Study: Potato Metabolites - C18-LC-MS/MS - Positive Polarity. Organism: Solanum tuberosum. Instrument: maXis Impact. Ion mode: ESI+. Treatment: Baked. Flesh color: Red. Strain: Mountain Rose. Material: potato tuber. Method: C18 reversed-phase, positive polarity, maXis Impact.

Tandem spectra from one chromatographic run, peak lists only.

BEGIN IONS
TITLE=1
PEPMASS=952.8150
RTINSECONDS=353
852.509 100
294.145 78
203.084 76
245.129 61
853.512 56
701.329 51
175.091 50
706.450 47
575.358 47
147.074 36
721.414 36
408.192 33
417.218 29
707.457 29
END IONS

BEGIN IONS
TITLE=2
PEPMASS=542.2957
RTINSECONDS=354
136.075 100
129.102 45
226.117 29
358.174 29
259.092 25
112.088 24
341.146 21
119.050 20
231.096 20
197.127 20
237.120 20
137.081 19
227.101 18
455.226 18
END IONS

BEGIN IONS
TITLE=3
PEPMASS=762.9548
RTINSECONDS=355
252.134 100
173.129 77
270.144 74
187.144 47
514.323 46
215.138 38
245.185 35
169.097 34
201.123 29
86.098 25
383.229 24
141.103 21
631.858 20
632.359 19
END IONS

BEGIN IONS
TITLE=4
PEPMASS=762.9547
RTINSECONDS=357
120.080 100
129.103 76
245.129 65
252.134 61
173.125 51
86.098 39
187.143 38
270.142 35
217.134 33
218.148 32
201.120 32
197.128 31
245.179 30
185.094 29
END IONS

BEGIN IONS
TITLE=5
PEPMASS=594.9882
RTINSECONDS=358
245.127 100
217.133 65
129.102 58
344.195 58
218.147 45
120.081 40
247.144 32
219.148 29
491.265 24
411.248 21
329.145 16
345.199 16
246.131 15
230.076 14
END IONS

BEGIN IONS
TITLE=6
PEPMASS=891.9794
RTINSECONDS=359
891.978 100
218.149 39
129.102 36
478.302 15
245.126 14
331.233 14
821.491 13
242.185 12
329.146 12
344.196 11
120.082 9
201.123 9
214.116 9
491.264 8
END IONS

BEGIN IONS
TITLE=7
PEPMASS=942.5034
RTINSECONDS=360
942.501 100
218.149 27
129.102 26
173.129 18
201.123 15
344.195 11
245.127 11
120.081 11
821.492 11
478.302 9
331.233 8
242.186 8
491.262 7
703.350 5
END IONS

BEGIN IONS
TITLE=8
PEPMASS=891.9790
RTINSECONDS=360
891.977 100
129.102 98
218.149 68
217.131 33
344.193 31
491.264 29
821.489 29
478.300 28
120.080 27
245.129 27
242.184 18
331.231 17
233.162 16
201.122 15
END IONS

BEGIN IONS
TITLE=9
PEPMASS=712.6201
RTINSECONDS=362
129.102 100
202.082 80
120.080 77
217.133 70
245.128 51
166.086 44
136.075 41
247.147 35
185.054 25
235.104 25
86.097 23
265.152 23
201.123 23
218.141 21
END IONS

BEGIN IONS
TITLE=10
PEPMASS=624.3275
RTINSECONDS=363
622.029 100
173.128 22
245.128 16
540.004 15
129.102 15
344.195 13
217.133 12
120.080 8
218.148 8
201.123 6
558.016 6
477.988 5
247.143 5
393.969 5
END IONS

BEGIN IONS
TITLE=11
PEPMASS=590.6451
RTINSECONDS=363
245.128 100
217.133 77
129.103 74
120.081 73
344.195 55
218.147 41
247.143 35
491.264 30
219.149 30
86.098 25
233.165 19
345.197 18
246.130 18
463.269 18
END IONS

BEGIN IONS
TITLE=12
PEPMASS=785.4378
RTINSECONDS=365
185.164 100
213.159 96
227.102 82
199.106 62
129.102 60
183.149 44
136.076 37
218.146 33
326.169 32
245.128 30
704.128 24
344.194 23
201.119 22
491.263 20
END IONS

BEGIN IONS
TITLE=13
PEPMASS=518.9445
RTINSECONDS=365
129.102 100
217.133 85
245.128 69
120.080 64
219.149 53
344.197 51
474.180 40
218.147 39
247.143 33
84.083 27
359.151 25
456.168 25
244.128 25
226.119 24
END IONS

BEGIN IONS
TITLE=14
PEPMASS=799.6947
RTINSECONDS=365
227.103 100
213.159 97
185.164 77
199.105 61
211.143 45
218.141 40
136.074 39
201.123 37
129.101 29
326.172 26
217.131 25
185.131 24
86.098 23
183.151 22
END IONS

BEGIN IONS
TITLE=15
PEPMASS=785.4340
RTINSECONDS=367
185.166 100
129.101 52
136.076 51
227.103 49
166.087 46
213.160 42
199.107 41
200.139 37
201.122 37
211.145 37
328.117 36
120.079 27
147.047 25
245.126 23
END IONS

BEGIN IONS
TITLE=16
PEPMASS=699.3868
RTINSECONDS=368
129.101 100
185.165 91
120.081 64
173.128 61
245.128 58
201.123 55
217.132 52
213.157 52
344.197 51
218.147 51
463.268 33
491.263 32
246.130 29
86.100 28
END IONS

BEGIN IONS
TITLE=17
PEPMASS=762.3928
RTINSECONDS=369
157.134 100
185.128 72
245.128 51
217.133 43
736.438 42
393.248 37
344.195 36
147.112 26
491.267 25
737.441 25
360.102 24
342.093 20
492.315 17
544.224 17
END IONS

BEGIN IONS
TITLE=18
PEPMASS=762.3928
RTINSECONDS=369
157.134 100
185.128 62
245.128 49
736.438 37
217.132 36
344.195 29
393.248 27
342.092 25
360.102 18
491.266 17
544.224 16
147.112 15
246.181 14
737.440 14
END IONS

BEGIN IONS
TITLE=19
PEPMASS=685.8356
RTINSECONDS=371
245.127 100
217.133 97
120.081 64
230.077 41
265.154 36
166.086 35
344.196 31
602.240 28
359.119 26
509.272 24
129.103 24
218.138 24
480.223 24
219.147 23
END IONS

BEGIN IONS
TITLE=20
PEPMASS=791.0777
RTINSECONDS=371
245.128 100
217.133 83
265.154 46
166.087 46
173.128 43
120.081 42
344.197 39
246.131 33
509.273 32
129.103 31
345.199 31
174.132 25
136.075 25
510.277 24
END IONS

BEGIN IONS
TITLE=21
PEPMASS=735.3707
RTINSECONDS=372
245.128 100
217.133 94
265.154 44
120.080 39
509.275 37
344.195 36
166.085 28
218.135 17
329.143 17
219.148 17
701.310 17
246.132 15
129.102 14
86.099 13
END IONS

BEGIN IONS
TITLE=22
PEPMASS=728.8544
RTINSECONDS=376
217.133 100
245.128 98
509.273 53
120.082 52
265.154 50
166.086 40
344.196 34
523.247 28
129.101 27
688.276 25
219.148 22
86.098 20
510.279 19
218.138 19
END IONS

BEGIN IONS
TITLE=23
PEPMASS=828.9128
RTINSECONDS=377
245.128 100
217.133 61
201.123 42
344.195 38
509.274 34
120.080 29
265.153 27
173.129 22
510.277 16
282.176 15
246.132 14
244.093 11
129.101 11
183.113 10
END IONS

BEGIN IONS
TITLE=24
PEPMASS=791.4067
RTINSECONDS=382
245.127 100
120.081 71
217.132 71
166.086 58
265.153 54
129.102 45
136.076 43
344.195 42
246.131 32
509.275 30
504.282 24
266.155 18
263.104 15
233.165 14
END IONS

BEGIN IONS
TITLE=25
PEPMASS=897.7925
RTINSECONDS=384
895.156 100
895.492 77
895.825 62
227.103 58
894.827 52
673.387 35
772.455 30
199.106 30
86.098 20
857.470 18
603.267 18
326.170 17
185.165 16
824.442 16
END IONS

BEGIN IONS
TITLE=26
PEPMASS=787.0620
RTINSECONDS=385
245.128 100
120.080 78
217.134 67
129.102 52
136.075 46
265.154 45
344.196 30
86.100 28
474.188 21
279.231 21
509.276 21
785.475 20
137.132 19
346.092 18
END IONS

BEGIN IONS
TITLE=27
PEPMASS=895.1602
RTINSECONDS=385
895.162 100
227.102 50
199.108 30
326.171 19
673.380 18
129.102 16
824.785 16
213.158 14
136.075 14
120.083 14
340.186 14
185.166 13
886.148 12
509.270 11
END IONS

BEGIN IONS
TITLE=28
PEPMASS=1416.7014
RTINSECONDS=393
1416.701 100
782.369 50
895.449 29
765.347 18
896.456 18
783.370 17
1042.519 16
878.424 16
1043.514 15
1170.578 15
425.243 14
1299.624 13
683.303 12
244.093 12
END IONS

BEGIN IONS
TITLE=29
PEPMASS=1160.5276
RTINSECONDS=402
116.071 100
229.155 29
1077.955 25
86.099 21
120.078 21
1078.210 21
1077.468 20
187.143 18
1077.747 18
117.077 17
86.104 17
1078.732 17
136.074 17
1079.102 16
END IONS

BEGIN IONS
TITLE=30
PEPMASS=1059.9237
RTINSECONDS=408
1059.920 100
270.180 22
227.099 18
326.168 14
199.106 13
86.097 13
1054.916 12
163.069 12
324.225 12
284.195 11
116.069 11
932.828 11
129.100 11
325.184 11
END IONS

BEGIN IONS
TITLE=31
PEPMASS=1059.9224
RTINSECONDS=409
1059.919 100
270.179 18
227.102 16
989.535 10
211.145 8
185.162 8
383.263 8
183.149 7
199.108 7
989.214 7
355.269 7
326.171 7
1021.234 6
1021.887 6
END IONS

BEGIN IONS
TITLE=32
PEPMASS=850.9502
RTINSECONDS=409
120.080 100
229.118 82
276.132 76
375.183 57
165.099 52
247.126 43
641.324 43
357.178 41
241.080 40
185.125 35
258.110 34
157.134 34
398.239 34
527.281 33
END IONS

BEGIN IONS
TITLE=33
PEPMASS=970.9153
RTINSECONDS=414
120.082 100
136.075 79
237.122 79
176.107 76
221.126 76
116.072 73
249.123 37
129.101 34
229.154 33
147.113 27
231.114 26
217.077 24
177.104 22
119.050 22
END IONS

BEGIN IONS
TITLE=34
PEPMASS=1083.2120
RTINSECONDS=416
116.071 100
229.155 45
136.078 45
1079.473 31
205.093 30
187.140 28
120.079 27
201.122 26
177.098 25
230.158 20
159.089 18
137.075 18
462.192 18
1078.708 17
END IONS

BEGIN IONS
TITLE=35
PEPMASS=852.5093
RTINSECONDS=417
852.510 100
120.082 16
850.488 12
84.084 11
129.104 10
561.937 10
352.155 9
143.120 9
113.061 9
136.074 9
101.073 9
86.099 9
177.109 9
730.030 9
END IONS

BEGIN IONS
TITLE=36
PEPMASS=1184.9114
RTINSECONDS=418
660.392 100
887.516 91
986.591 59
759.459 48
228.134 47
474.328 45
655.339 43
1099.663 42
987.594 38
756.389 37
888.519 36
147.111 35
260.195 34
661.398 33
END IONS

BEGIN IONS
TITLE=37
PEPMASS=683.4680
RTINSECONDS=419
353.229 100
354.232 19
622.027 19
623.027 5
129.106 3
335.226 3
355.237 3
149.020 2
351.216 2
125.990 2
182.951 2
END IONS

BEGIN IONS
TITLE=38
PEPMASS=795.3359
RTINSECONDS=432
409.159 100
120.080 18
503.300 14
110.072 13
110.098 12
175.115 12
455.993 11
529.267 11
121.063 11
131.064 11
225.122 11
298.114 11
555.863 11
314.196 11
END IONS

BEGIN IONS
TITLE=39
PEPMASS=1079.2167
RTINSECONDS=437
116.070 100
229.156 41
1077.707 28
187.144 28
120.080 23
136.078 22
237.126 20
286.102 17
409.188 14
1070.696 14
170.106 13
1077.596 13
470.289 12
186.092 12
END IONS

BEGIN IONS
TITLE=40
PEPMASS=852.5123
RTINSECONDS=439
852.508 100
116.069 24
136.077 22
391.228 15
129.103 14
171.118 14
245.135 14
147.046 14
431.282 12
105.072 12
119.047 11
237.128 11
159.096 11
424.103 11
END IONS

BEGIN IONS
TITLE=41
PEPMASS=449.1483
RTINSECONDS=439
337.022 100
393.084 46
163.018 22
227.046 12
338.025 11
394.092 10
411.094 9
111.043 7
175.066 7
144.066 6
167.001 6
175.017 6
260.992 6
355.024 6
END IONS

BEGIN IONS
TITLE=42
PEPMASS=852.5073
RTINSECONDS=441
852.509 100
120.081 32
177.100 20
143.114 17
101.071 16
116.067 16
204.083 15
84.083 15
86.097 15
107.060 15
173.133 14
475.209 13
571.286 13
850.693 13
END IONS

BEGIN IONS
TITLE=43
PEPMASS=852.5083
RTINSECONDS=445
852.512 100
120.079 17
116.070 16
280.268 16
263.138 14
159.092 14
466.300 13
425.160 13
86.099 12
136.077 12
773.303 12
130.067 12
310.860 12
341.678 12
END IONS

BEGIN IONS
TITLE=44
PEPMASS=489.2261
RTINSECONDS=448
105.071 100
119.050 15
249.111 14
106.073 11
121.065 8
129.054 6
143.085 4
250.115 4
104.071 3
93.071 3
111.044 3
131.083 3
85.032 2
122.068 2
END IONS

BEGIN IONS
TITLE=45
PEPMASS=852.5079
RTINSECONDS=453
852.507 100
409.166 21
111.126 20
129.101 20
121.087 18
536.883 16
116.070 16
570.220 16
646.229 16
86.104 16
822.332 16
87.058 15
832.352 15
156.055 14
END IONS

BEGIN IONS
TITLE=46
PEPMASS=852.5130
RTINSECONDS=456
852.511 100
176.112 21
110.071 19
88.038 18
850.500 18
160.097 17
86.095 16
471.933 15
261.087 15
120.083 15
121.089 15
198.123 14
622.029 14
849.187 14
END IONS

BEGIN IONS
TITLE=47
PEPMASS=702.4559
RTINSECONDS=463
316.284 100
317.285 20
298.273 18
280.262 17
299.276 8
281.265 4
300.283 3
318.291 3
219.211 3
263.258 2
135.116 2
130.049 2
END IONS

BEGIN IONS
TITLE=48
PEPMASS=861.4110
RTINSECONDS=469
861.407 100
177.105 22
535.258 14
120.082 13
280.243 13
722.336 13
203.056 13
664.395 12
129.103 12
250.146 11
110.108 11
116.069 11
439.685 11
204.087 10
END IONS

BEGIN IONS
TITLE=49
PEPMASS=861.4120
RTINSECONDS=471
861.405 100
121.093 12
116.072 11
261.217 10
713.020 10
136.079 9
119.084 8
177.100 8
178.089 8
163.067 8
512.901 8
699.350 8
561.838 7
90.921 7
END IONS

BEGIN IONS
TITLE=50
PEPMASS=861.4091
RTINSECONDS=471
861.405 100
120.079 15
116.072 14
439.192 12
136.077 11
86.110 9
710.484 9
84.084 9
780.020 9
271.066 8
803.145 8
263.067 8
496.893 8
502.257 8
END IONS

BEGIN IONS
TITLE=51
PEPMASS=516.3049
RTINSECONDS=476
184.072 100
516.306 21
104.107 21
131.115 8
189.027 7
125.057 7
166.070 7
331.127 7
86.100 7
136.079 7
185.078 6
121.104 6
227.995 6
142.085 5
END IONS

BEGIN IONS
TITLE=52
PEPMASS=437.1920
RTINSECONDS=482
437.191 100
204.024 14
331.226 14
81.047 13
161.990 13
171.968 12
129.100 11
168.058 11
185.101 11
194.085 11
347.191 11
398.357 10
236.130 10
273.113 10
END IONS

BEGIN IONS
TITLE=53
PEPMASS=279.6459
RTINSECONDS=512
184.073 100
112.991 97
180.957 92
136.931 72
162.947 72
104.107 70
124.999 53
166.064 48
154.944 46
210.970 45
118.922 44
131.006 41
198.964 38
86.095 37
END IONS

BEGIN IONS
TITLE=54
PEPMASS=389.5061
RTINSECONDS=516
314.120 100
149.019 91
215.936 80
147.959 67
204.993 67
227.893 60
247.930 60
176.976 59
252.071 59
83.047 58
229.938 54
313.120 54
323.219 54
268.982 53
END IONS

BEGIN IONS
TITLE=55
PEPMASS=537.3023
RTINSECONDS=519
537.303 100
104.110 14
120.084 13
129.071 13
129.106 13
207.947 13
226.954 12
123.117 11
341.240 11
391.172 11
265.121 11
461.138 11
499.172 11
207.117 10
END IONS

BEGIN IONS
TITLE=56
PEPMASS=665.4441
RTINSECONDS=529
665.444 100
247.080 5
663.529 4
563.819 3
342.158 3
519.324 3
369.994 2
261.164 2
89.063 2
545.798 2
558.041 2
145.980 2
243.129 2
352.651 2
END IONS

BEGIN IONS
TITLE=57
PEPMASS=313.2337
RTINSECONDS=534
313.231 100
149.136 14
257.061 11
225.041 10
219.089 10
149.013 9
148.080 9
91.054 8
213.001 8
255.136 7
153.062 7
199.101 7
220.108 7
135.085 7
END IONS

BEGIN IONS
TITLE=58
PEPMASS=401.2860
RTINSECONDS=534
401.286 100
119.052 12
116.987 10
115.962 10
245.940 9
188.015 9
102.091 8
212.911 8
235.141 8
290.016 8
331.952 8
375.966 8
131.013 7
274.933 7
END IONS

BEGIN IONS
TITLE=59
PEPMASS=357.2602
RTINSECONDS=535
357.259 100
147.116 18
147.034 14
95.090 13
206.956 13
131.007 12
116.987 11
336.862 11
271.122 11
305.259 10
119.091 10
208.900 10
145.025 10
341.211 10
END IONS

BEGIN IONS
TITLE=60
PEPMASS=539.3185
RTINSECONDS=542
539.318 100
136.075 18
217.095 12
148.068 9
164.923 9
267.126 9
437.760 8
313.147 8
483.237 8
327.174 8
264.232 7
142.092 7
146.981 7
268.043 7
END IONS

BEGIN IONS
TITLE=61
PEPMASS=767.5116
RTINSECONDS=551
767.506 100
129.100 17
166.097 16
527.941 15
532.323 15
518.803 12
533.066 12
651.832 12
299.128 11
486.900 11
155.078 10
233.033 10
291.934 10
622.027 10
END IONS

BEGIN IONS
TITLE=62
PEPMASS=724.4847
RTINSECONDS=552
724.491 100
622.025 23
104.072 20
271.058 10
140.003 7
187.013 7
163.085 7
156.072 6
383.996 6
87.046 6
444.052 6
187.067 6
543.223 6
622.099 6
END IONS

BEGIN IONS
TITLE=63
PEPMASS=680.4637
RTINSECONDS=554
680.464 100
622.028 76
626.015 25
623.033 16
426.243 13
402.990 11
540.001 11
115.091 11
656.123 10
329.967 10
238.857 10
655.013 9
675.506 9
456.303 9
END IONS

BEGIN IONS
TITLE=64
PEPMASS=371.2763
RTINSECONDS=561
371.277 100
215.141 12
187.107 10
230.147 10
175.013 9
311.159 8
137.140 7
95.084 7
252.027 7
163.042 7
333.971 7
129.069 7
136.118 6
186.062 6
END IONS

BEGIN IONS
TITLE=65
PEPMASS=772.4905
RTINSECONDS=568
772.490 100
291.230 15
562.838 11
422.941 11
507.301 10
277.895 10
586.926 10
129.096 10
583.516 9
226.081 9
612.158 9
261.145 9
490.228 9
97.027 9
END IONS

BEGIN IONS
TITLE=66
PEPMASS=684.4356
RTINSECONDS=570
684.435 100
622.025 37
623.035 6
624.029 4
515.047 4
541.325 4
129.100 4
436.061 3
540.039 3
681.094 3
367.227 3
598.361 3
668.697 3
140.997 3
END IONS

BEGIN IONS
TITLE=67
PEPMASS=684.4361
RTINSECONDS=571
684.437 100
622.028 51
150.063 9
623.039 9
540.009 8
477.998 7
469.169 7
271.181 6
215.081 6
478.043 6
343.997 6
214.126 5
340.925 5
94.082 5
END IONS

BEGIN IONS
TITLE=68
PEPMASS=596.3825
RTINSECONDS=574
596.385 100
352.980 7
331.174 6
129.098 6
302.833 6
310.307 6
199.095 5
594.770 5
106.968 5
372.154 5
271.099 5
345.171 5
354.000 5
450.123 5
END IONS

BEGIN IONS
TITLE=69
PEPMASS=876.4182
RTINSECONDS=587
536.505 100
162.075 40
537.504 34
298.276 18
324.129 17
486.183 16
115.040 15
760.184 14
280.255 14
306.127 13
288.104 12
487.183 12
294.120 11
164.089 11
END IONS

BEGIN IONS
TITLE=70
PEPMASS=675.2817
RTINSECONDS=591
675.282 100
619.216 27
618.214 14
120.084 13
655.295 13
636.245 11
603.037 11
396.146 10
355.213 10
565.638 9
591.303 9
129.100 9
471.929 9
377.420 8
END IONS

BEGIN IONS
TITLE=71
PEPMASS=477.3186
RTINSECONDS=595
477.314 100
156.075 18
151.073 14
107.091 14
88.059 13
111.038 12
432.245 12
168.900 10
177.050 10
199.097 9
190.965 9
382.210 9
152.089 9
275.048 9
END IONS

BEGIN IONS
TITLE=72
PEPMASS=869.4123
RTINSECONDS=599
552.495 100
162.076 72
553.501 52
324.126 50
261.036 28
486.179 26
598.131 22
144.064 21
133.047 19
760.187 17
262.249 17
145.046 12
618.226 12
298.275 12
END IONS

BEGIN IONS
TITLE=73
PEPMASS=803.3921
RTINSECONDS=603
552.500 100
162.076 91
324.127 74
553.497 56
486.178 39
618.228 28
306.114 21
534.483 19
325.128 18
133.050 17
121.100 15
145.051 15
554.503 14
258.100 14
END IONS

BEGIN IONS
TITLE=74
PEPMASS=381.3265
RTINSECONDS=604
381.330 100
129.046 28
111.037 24
145.043 23
363.314 22
113.016 14
347.285 13
113.035 13
127.054 12
127.032 10
131.023 10
84.049 9
147.039 9
160.110 9
END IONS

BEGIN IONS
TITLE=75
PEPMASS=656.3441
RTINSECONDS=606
552.497 100
261.037 91
162.076 45
553.496 39
534.482 25
298.272 20
163.056 13
98.986 12
280.267 12
598.140 12
554.503 10
144.067 9
554.517 9
130.094 8
END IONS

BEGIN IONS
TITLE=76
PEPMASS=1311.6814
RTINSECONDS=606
552.497 100
553.500 39
261.034 23
598.135 21
162.075 19
1149.634 15
1311.687 15
1150.636 14
760.183 11
554.505 9
761.190 7
599.141 6
437.067 5
163.079 4
END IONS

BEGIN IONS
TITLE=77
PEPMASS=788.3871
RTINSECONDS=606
552.498 100
162.076 96
553.503 44
258.092 39
261.038 26
298.272 24
324.129 24
306.109 22
760.200 21
294.119 19
534.509 17
262.254 17
521.170 15
554.510 15
END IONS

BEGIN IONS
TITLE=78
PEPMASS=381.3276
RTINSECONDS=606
381.327 100
363.318 36
145.040 32
111.040 23
129.048 19
95.008 17
365.293 17
363.255 12
127.029 10
143.121 9
130.054 9
250.124 9
188.984 9
255.085 8
END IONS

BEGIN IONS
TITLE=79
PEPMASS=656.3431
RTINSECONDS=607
261.037 100
552.498 94
162.076 46
553.498 27
298.276 21
262.250 20
534.477 17
144.065 14
281.263 13
280.258 12
84.048 12
272.258 10
598.134 10
245.223 9
END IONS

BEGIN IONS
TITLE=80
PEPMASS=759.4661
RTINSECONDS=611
759.465 100
622.032 30
437.806 14
184.187 14
400.897 12
757.421 12
363.362 11
450.976 11
542.935 11
510.198 11
705.252 11
139.049 10
379.881 10
120.082 10
END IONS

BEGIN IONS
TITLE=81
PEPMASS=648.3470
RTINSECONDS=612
536.500 100
162.076 51
537.502 40
261.037 34
298.272 28
109.030 25
280.259 16
137.131 10
262.040 10
163.060 9
144.063 8
299.278 8
598.151 7
109.099 7
END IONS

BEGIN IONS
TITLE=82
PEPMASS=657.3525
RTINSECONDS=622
639.321 100
554.513 94
261.037 72
369.175 70
552.495 37
215.086 33
306.124 32
605.237 31
611.331 31
162.077 28
640.318 28
85.031 27
555.519 27
117.017 26
END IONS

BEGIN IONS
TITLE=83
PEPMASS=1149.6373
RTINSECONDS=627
552.495 100
553.501 26
1149.635 25
162.079 21
261.037 19
598.130 17
599.146 8
262.246 7
298.273 7
554.508 6
555.104 5
535.489 5
280.267 5
765.004 5
END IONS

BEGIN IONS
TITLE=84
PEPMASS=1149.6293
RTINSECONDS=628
552.498 100
553.502 38
598.138 20
261.037 17
1149.630 16
162.076 12
554.505 8
599.139 4
280.262 3
534.486 3
298.271 3
262.253 2
437.068 2
END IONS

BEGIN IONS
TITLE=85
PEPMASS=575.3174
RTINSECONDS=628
552.498 100
162.075 77
261.036 68
144.068 27
298.272 26
553.504 25
280.262 24
127.038 20
534.487 19
109.029 17
262.252 17
98.985 16
126.056 15
145.052 10
END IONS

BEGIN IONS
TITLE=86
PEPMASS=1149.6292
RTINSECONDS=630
552.498 100
553.501 42
261.037 17
1149.628 17
162.076 15
598.138 14
554.505 8
298.273 6
280.262 4
599.140 3
534.487 3
262.250 2
END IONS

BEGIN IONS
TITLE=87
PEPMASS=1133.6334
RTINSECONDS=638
536.504 100
537.508 60
261.038 23
298.276 17
598.134 13
1133.645 13
162.075 10
599.131 10
262.034 7
140.092 6
483.764 6
644.038 5
127.147 5
320.117 5
END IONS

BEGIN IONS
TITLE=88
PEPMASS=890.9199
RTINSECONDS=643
552.495 100
138.052 54
553.500 48
204.085 42
168.067 27
186.075 25
298.271 25
366.135 23
554.502 19
272.062 17
139.056 13
171.077 11
887.541 11
97.027 11
END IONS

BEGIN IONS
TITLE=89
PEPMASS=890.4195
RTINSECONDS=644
552.497 100
553.503 53
204.087 47
138.056 34
366.132 30
186.075 25
168.068 19
144.066 17
271.062 11
205.091 11
281.265 11
145.047 11
640.167 9
298.268 9
END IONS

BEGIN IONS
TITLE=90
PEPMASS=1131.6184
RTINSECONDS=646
534.488 100
516.478 56
261.037 37
535.491 35
262.252 30
598.136 28
1131.618 26
162.077 21
517.479 20
952.532 13
776.501 10
953.543 8
263.256 7
777.509 7
END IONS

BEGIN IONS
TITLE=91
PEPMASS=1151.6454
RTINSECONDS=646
554.513 100
555.515 42
598.137 23
261.036 18
1151.642 17
162.077 14
556.522 9
300.289 7
282.279 6
599.142 5
283.278 4
620.122 3
338.105 3
301.294 2
END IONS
